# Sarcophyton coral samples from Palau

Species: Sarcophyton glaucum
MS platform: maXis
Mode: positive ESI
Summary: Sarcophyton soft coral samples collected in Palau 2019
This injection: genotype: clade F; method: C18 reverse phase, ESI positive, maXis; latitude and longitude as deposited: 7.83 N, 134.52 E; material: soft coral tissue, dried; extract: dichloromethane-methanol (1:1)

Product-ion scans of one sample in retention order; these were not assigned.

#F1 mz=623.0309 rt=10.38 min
strong (>30%): 477.9837 540.0037 621.4484 623.0313
medium (5-30%): 331.9416 365.1996 366.2022 367.2517 393.9641 413.9676 415.9652 455.9815 475.9890 541.0069 558.0135 561.4253 562.4282 563.4454

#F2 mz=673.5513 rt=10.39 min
strong (>30%): 417.3012 673.5503
medium (5-30%): 418.3058 558.3765 670.5016 671.4984
weak (<5%): 137.0405 161.1080 179.0555 310.2626 381.3436 383.3557 415.2396 419.3064 446.2507 559.3812 563.3527 611.4670

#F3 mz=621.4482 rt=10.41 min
strong (>30%): 365.1992 540.0050 558.0135 621.4493
medium (5-30%): 331.9432 351.9493 366.2023 393.9620 413.9710 415.9642 455.9842 475.9889 477.9865 541.0061 561.4284 562.4268 565.4551 619.5230

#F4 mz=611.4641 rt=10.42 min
strong (>30%): 611.4635
medium (5-30%): 355.2140 356.2186 357.2282 608.4259 609.4493
weak (<5%): 105.0361 107.0545 121.0713 147.0530 327.2185 352.3864 353.1972 353.2344 358.2315 553.4537 555.4281 608.6684

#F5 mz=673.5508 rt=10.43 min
strong (>30%): 417.3028 673.5491
medium (5-30%): 418.3065 563.3571 670.5148 671.4907
weak (<5%): 124.0154 137.0399 147.0898 161.1077 310.2608 381.3441 383.3543 400.2792 415.2392 451.2329 604.5259 611.4656

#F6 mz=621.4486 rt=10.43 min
strong (>30%): 365.1999 540.0059 621.4501
medium (5-30%): 331.9410 366.2032 393.9601 413.9677 455.9842 475.9919 477.9841 541.0073 558.0195 561.4276 562.4288 563.4446 565.4557 619.4505 619.5188

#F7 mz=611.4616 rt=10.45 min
strong (>30%): 611.4579
medium (5-30%): 353.2021 355.2143 356.2169 357.2302 608.4217 609.4399
weak (<5%): 93.0351 121.0708 159.0910 171.0932 325.2022 327.2186 358.2335 359.2127 359.2451 553.4601 608.6693

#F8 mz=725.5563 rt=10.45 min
strong (>30%): 469.3090 725.5556
medium (5-30%): 470.3118
weak (<5%): 97.0664 161.1073 215.1594 337.2571 381.3449 471.3126 593.5145 594.5123 607.3898 685.4354 686.4421 722.4985 722.5571 722.5961 723.5673

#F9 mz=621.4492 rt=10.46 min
strong (>30%): 540.0036 621.4489
medium (5-30%): 331.9410 365.1991 366.2059 367.2174 393.9624 413.9676 455.9837 475.9859 477.9828 541.0036 558.0159 561.4269 563.4407 565.4594 619.5241
weak (<5%): 619.4416

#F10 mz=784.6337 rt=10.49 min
strong (>30%): 276.2538
medium (5-30%): 259.2263 277.2570 294.2651 328.3094 329.3132 424.3722 586.5541 587.5574 588.5663 604.5670 605.5696 766.6226 767.6281
weak (<5%): 247.2268 394.3602 406.3618 425.3730

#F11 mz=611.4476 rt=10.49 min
strong (>30%): 357.2293 611.4474
medium (5-30%): 353.1984 355.2140 358.2337 608.4333 608.4755 609.4476
weak (<5%): 133.0725 151.0867 197.1102 307.1911 325.2000 327.2166 356.2177 359.2460 551.4434 608.6642

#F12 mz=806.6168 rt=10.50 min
strong (>30%): 806.6162
weak (<5%): 496.3222

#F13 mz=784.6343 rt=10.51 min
strong (>30%): 276.2535 586.5540
medium (5-30%): 259.2252 277.2574 294.2666 328.3102 424.3710 587.5588 588.5682 604.5655 605.5721 766.6224 767.6262
weak (<5%): 329.3133 394.3588 406.3588 425.3752 574.5513

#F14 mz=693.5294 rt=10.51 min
strong (>30%): 693.5296
medium (5-30%): 436.2787
weak (<5%): 124.0136 126.0102 374.2933 375.3016 411.2641 412.2678 433.3172 434.3083 437.2833 438.2941 440.2752 545.4901 630.5442 631.5568 690.5423 691.4694

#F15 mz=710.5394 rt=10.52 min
strong (>30%): 454.2907 710.5389
medium (5-30%): 455.2946
weak (<5%): 456.2928

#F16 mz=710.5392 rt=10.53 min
strong (>30%): 454.2907 710.5389
medium (5-30%): 455.2949
weak (<5%): 456.2923

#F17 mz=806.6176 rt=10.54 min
strong (>30%): 806.6168
weak (<5%): 196.0502 210.1589 295.1417 496.3297 723.5681 738.5586 741.5864 742.5862 803.6058 804.5629 804.6500 804.7150

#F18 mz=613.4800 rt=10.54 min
strong (>30%): 613.4797
medium (5-30%): 355.2159 357.2307 611.4649
weak (<5%): 308.2856 327.2151 354.2031 356.1642 356.2173 358.2333 359.2409 553.4584 554.4534 610.4525

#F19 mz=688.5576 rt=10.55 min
strong (>30%): 124.0139 432.3062
medium (5-30%): 95.0496 109.0706 125.0148 126.0084 128.1146 147.0910 161.1096 369.3371 397.3800 433.3106 436.2828 685.4396 685.5294 686.0061 686.4456 686.5370

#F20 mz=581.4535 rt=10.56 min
strong (>30%): 581.4523
medium (5-30%): 325.2024 326.2070 579.4379
weak (<5%): 137.0304 323.1859 324.1894 324.2211 327.2184 537.4631 579.3545 579.6550

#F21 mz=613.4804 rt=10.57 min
strong (>30%): 611.4633 613.4788
medium (5-30%): 355.2137 357.2313 358.2352
weak (<5%): 105.0366 122.0673 133.0729 325.1983 327.2123 353.1990 354.2693 355.2686 356.1654 356.2134 359.2321 553.4585 610.4509

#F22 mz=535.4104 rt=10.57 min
strong (>30%): 264.2527 535.4096
medium (5-30%): 265.2573 282.2640 307.1884
weak (<5%): 93.0363 95.0146 107.0534 121.0709 135.0887 147.0890 149.0695 161.0703 252.2561 262.2383 283.2672 308.1930 532.3740

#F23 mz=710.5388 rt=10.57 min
strong (>30%): 454.2893 710.5383
medium (5-30%): 455.2914 607.3923 707.5516 708.5513
weak (<5%): 121.0708 147.0906 315.1839 423.2654 453.3217 456.2931 495.2570 496.2578 608.3917 641.5333 663.4530 707.4730

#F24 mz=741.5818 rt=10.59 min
strong (>30%): 315.1810 741.5816
medium (5-30%): 184.0504 316.1853 333.1926 723.5718
weak (<5%): 97.0654 317.1894 331.1795 334.1957 375.2389 680.5291 724.5742 725.5779 738.5494 739.5741

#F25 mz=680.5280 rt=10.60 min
strong (>30%): 424.2795 680.5267
medium (5-30%): 360.2766 399.2423 425.2808 616.5274 617.5298
weak (<5%): 138.0250 361.2828 362.2924 363.2924 378.2918 383.2457 426.2805 545.4885 618.5364 677.5256 678.5215

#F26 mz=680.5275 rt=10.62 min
strong (>30%): 680.5275
medium (5-30%): 360.2761 399.2433 424.2794 425.2827 616.5284 617.5305
weak (<5%): 138.0245 139.0312 361.2820 362.2930 378.2891 383.2464 400.2474 426.2851 545.4852 618.5334 678.5248

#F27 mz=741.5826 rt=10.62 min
strong (>30%): 315.1810 741.5822
medium (5-30%): 184.0500 316.1845 333.1923 723.5712 739.5688
weak (<5%): 331.1751 334.1949 370.3092 375.2369 680.5263 681.5289 724.5750 725.5703 738.5370 738.6036 739.6398

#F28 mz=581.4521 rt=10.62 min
strong (>30%): 579.4387 581.4517
medium (5-30%): 323.1866 324.1884 325.2014 327.2175
weak (<5%): 165.1014 282.2692 297.1700 301.1961 324.3522 326.2020 327.1829 329.2087 344.2106 459.3754 560.5448 578.4940

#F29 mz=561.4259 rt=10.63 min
strong (>30%): 561.4252
medium (5-30%): 307.1896 558.4589 559.3823 559.4330 559.4651 559.5142
weak (<5%): 81.0322 131.0552 145.0789 149.0711 159.0910 173.1070 177.1051 183.0947 196.0708 303.1810 303.2172

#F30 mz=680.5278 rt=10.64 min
strong (>30%): 424.2785 616.5287 680.5269
medium (5-30%): 360.2777 362.2918 425.2820 426.2877 617.5308
weak (<5%): 139.0321 361.2786 378.2870 399.2474 409.2518 427.2922 545.4942 618.5314 665.5074 677.5323

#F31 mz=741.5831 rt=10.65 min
strong (>30%): 315.1802 741.5829
medium (5-30%): 184.0505 316.1841 333.1924 723.5762 739.5758
weak (<5%): 69.0313 317.1878 331.1755 332.1792 334.1930 680.5116 681.5314 682.5428 724.5703 725.5813 738.5674

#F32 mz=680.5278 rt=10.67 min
strong (>30%): 424.2781 680.5275
medium (5-30%): 360.2760 425.2801 426.2899 616.5253 617.5341
weak (<5%): 151.1220 361.2819 362.2933 363.2956 427.2987 545.4904 618.5388 665.5004 677.5286 678.5258 678.5629

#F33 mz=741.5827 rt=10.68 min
strong (>30%): 315.1823 741.5830
medium (5-30%): 316.1854 333.1922 739.5674
weak (<5%): 184.0515 317.1913 331.1734 334.1971 359.2104 369.3463 375.2422 416.3091 458.3314 723.5717 724.5773 725.5764 738.5578

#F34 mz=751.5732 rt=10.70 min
strong (>30%): 751.5736
medium (5-30%): 694.5414
weak (<5%): 361.2635 383.3553 389.2856 416.3086 438.2973 469.3083 470.3061 630.5419 631.5489 684.5499 695.5416 696.5551 704.5244 709.5215 748.5551 749.5624

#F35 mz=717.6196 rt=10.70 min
strong (>30%): 352.3116 416.3125
medium (5-30%): 108.0159 353.3145 398.3007 417.3152 418.3125
weak (<5%): 90.0021 334.2994 349.1862 354.3173 369.3449

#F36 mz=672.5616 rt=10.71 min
strong (>30%): 352.3107 416.3121
medium (5-30%): 108.0156 334.2996 353.3150 417.3151
weak (<5%): 90.0033 354.3195 398.2986 418.3099

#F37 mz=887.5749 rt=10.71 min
strong (>30%): 591.2608 592.2617 609.2690
medium (5-30%): 531.2344 549.2494 559.2290 593.2648 608.2614 610.2772 694.5397 695.5464 869.5632 870.5653 884.6250 885.6300 887.5721
weak (<5%): 532.2366 611.2725

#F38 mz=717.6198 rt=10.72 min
strong (>30%): 352.3109 416.3118
medium (5-30%): 108.0160 353.3139 398.3016 417.3157 418.3134
weak (<5%): 90.0026 334.2985 354.3165 399.3022

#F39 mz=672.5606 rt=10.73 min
strong (>30%): 352.3111 416.3120
medium (5-30%): 108.0159 334.2996 353.3147 417.3156
weak (<5%): 90.0026 354.3170 398.3007

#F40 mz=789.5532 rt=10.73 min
strong (>30%): 789.5529
medium (5-30%): 279.0715 297.0828 729.5358 786.5875 787.5912
weak (<5%): 207.0804 233.0630 251.0754 280.0753 298.0879 353.1548 505.2756 617.4052 674.4593 677.4271 730.5334 731.5398

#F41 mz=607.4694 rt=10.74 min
strong (>30%): 607.4687
medium (5-30%): 323.1863 604.5226 605.5276
weak (<5%): 173.1116 186.1252 187.1260 237.0926 301.2025 324.1866 348.2771 349.2072 349.2784 350.2411 352.3804 355.2147 438.3812 605.4514

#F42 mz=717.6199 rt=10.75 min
strong (>30%): 352.3111 416.3116
medium (5-30%): 108.0156 349.1901 353.3150 398.3041 417.3148 418.3152
weak (<5%): 90.0030 334.3035 350.1902 354.3183 369.3429 399.3051 579.4371 714.5319 715.5234 715.5547

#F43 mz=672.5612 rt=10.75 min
strong (>30%): 352.3111 416.3126
medium (5-30%): 108.0154 334.3009 353.3134 417.3178 604.5286 669.5430
weak (<5%): 90.0027 398.3020 605.5251 607.4680 670.5280

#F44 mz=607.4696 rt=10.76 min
strong (>30%): 348.2771 604.5269 605.5289 607.4701
medium (5-30%): 323.1864 349.2804 355.2118
weak (<5%): 107.0532 109.0684 186.1266 296.3179 324.1892 325.1959 327.2179 351.2252 353.1945 545.4860 604.4059

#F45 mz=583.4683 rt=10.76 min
strong (>30%): 583.4684
medium (5-30%): 266.2683 327.2182 580.4396 581.4510
weak (<5%): 267.2699 282.2618 284.2793 308.2813 309.2835 325.2020 326.2920 328.2225 329.2015 330.2661 513.4261 564.5308 580.6326

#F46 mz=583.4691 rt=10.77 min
strong (>30%): 583.4688
medium (5-30%): 266.2686 308.2811 327.2179 580.4406 581.4529
weak (<5%): 95.0510 267.2717 282.2680 309.2857 325.2028 326.2001 326.2936 327.2955 328.2205 546.5278 564.5335 581.2810

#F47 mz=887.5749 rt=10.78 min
strong (>30%): 591.2599 592.2628 609.2701
medium (5-30%): 531.2355 549.2493 559.2327 593.2659 608.2629 610.2743 869.5647 870.5702 885.5564 887.5745
weak (<5%): 532.2389 548.2393 607.2531 611.2799 820.6337

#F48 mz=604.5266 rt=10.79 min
strong (>30%): 348.2766 604.5264
medium (5-30%): 349.2796 601.4790 601.5522 602.5186
weak (<5%): 179.1188 186.1248 323.1873 345.2311 347.2472 350.2759 438.3884 543.4790 544.4663 545.4885

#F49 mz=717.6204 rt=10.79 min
strong (>30%): 352.3115 416.3115
medium (5-30%): 108.0159 147.0890 161.1094 349.1894 350.1899 353.3141 369.3418 398.2999 417.3155 418.3129 579.4387 580.4418 714.5305 715.0332 715.5314 715.5747

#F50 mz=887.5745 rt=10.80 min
strong (>30%): 591.2599 592.2631 609.2707
medium (5-30%): 531.2375 549.2475 559.2327 593.2653 608.2621 610.2733 869.5641 870.5656 887.5746
weak (<5%): 532.2399 548.2394 560.2369 611.2770 820.6307 885.5588

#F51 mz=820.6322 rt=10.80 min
strong (>30%): 820.6324
weak (<5%): 496.3224 635.5342 759.5366 760.5483 817.6315 818.6074

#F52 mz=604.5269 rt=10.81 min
strong (>30%): 348.2775 604.5269
medium (5-30%): 347.2471 349.2808 601.4770 601.5571 602.5083 602.5513
weak (<5%): 186.1248 323.1878 331.2520 345.2270 350.2801 438.3860 543.4623 543.5103 545.4916 546.4846

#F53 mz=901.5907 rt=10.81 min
strong (>30%): 591.2582 592.2632 901.5889
medium (5-30%): 531.2363 559.2330 563.2640 593.2682 622.2772 623.2841 624.2885 869.5637 870.5666
weak (<5%): 532.2419 560.2345 564.2730 590.2512 625.2825 871.5715

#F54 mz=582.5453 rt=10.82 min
strong (>30%): 266.2694 282.2658 308.2825 566.5486 579.4372
medium (5-30%): 264.2515 267.2712 284.2809 300.2776 309.2871 325.2029 326.2934 327.2188 546.5296 564.5345 565.5350 567.5483 580.4399

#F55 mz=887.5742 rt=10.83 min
strong (>30%): 591.2596 592.2630 609.2706
medium (5-30%): 531.2372 549.2478 559.2324 593.2655 608.2631 610.2740 869.5629 870.5672 887.5742
weak (<5%): 532.2410 548.2409 550.2524 560.2359 590.2529 611.2759

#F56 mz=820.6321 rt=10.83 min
strong (>30%): 820.6322
weak (<5%): 184.0488 496.3076 752.5521 753.5493 759.5320 760.5415 817.6364 818.6003 818.6621

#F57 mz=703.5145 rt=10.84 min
strong (>30%): 703.5145
medium (5-30%): 591.3872
weak (<5%): 97.0676 147.0893 203.1584 255.1938 286.1306 304.1410 311.2589 322.1529 409.3706 422.2617 434.2831 479.2542 592.3926 700.5479 701.5358 701.5839

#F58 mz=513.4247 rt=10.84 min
strong (>30%): 513.4245
medium (5-30%): 256.2482 283.2480
weak (<5%): 102.0602 107.0555 199.1266 228.2175 253.0802 257.1339 257.2507 261.1702 284.2524 311.2839 356.3860 510.5805

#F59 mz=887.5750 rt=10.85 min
strong (>30%): 591.2599 592.2632 609.2705
medium (5-30%): 531.2374 549.2489 559.2333 593.2654 608.2644 610.2743 869.5626 870.5692 887.5734
weak (<5%): 532.2374 548.2411 550.2519 560.2385 611.2763 820.6334

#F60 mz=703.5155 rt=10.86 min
strong (>30%): 703.5140
medium (5-30%): 591.3864
weak (<5%): 83.0508 95.0521 97.0674 149.1064 255.1927 286.1318 304.1408 311.2611 322.1517 350.1478 409.3747 434.2844 462.2799 479.2577 592.3920 701.5367
